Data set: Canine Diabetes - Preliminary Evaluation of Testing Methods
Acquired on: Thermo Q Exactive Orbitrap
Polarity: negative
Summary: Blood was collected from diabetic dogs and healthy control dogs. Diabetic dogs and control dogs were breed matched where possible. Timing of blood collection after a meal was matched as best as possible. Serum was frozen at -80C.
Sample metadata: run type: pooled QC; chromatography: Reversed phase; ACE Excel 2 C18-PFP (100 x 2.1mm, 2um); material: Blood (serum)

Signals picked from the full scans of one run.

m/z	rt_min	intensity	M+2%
275.067	8.76	5.3e5	32
519.176	8.76	3.5e5	-
71.049	8.76	2.8e5	-
337.037	8.76	1.4e5	33
307.004	8.76	1.2e5	-
587.162	8.76	1.2e5	-
342.981	8.76	9.8e4	-
103.076	8.76	1.4e5	-
353.083	8.76	6.6e5	-
171.103	8.76	4.7e5	-
317.033	8.76	3.1e5	-
348.069	8.76	1.9e5	-
397.150	8.76	1.6e5	-
415.054	8.77	2.2e5	-
274.070	8.77	1.8e5	-
343.054	8.77	1.6e5	-
175.025	8.77	1.1e5	-
187.097	8.78	1.2e5	-
285.134	8.79	1.6e5	-
264.088	8.79	9.7e4	-
146.939	8.80	3.8e5	-
164.927	8.80	5.9e5	-
317.114	8.80	4.5e5	2
96.969	8.81	3.7e5	-
242.943	8.82	5.6e5	-
310.931	8.82	1.1e5	-
171.103	8.82	3.0e5	-
323.075	8.83	4.1e5	2
277.069	8.83	1.9e5	-
339.039	8.83	1.6e5	-
345.057	8.83	1.0e5	-
144.012	8.85	1.7e5	5
200.129	8.86	3.5e5	-
175.025	8.86	1.0e5	-
201.113	8.87	2.9e5	-
304.914	8.87	1.4e5	-
178.949	8.87	1.1e5	-
242.997	8.87	9.9e4	-
190.928	8.88	5.6e5	-
261.134	8.88	3.8e5	-
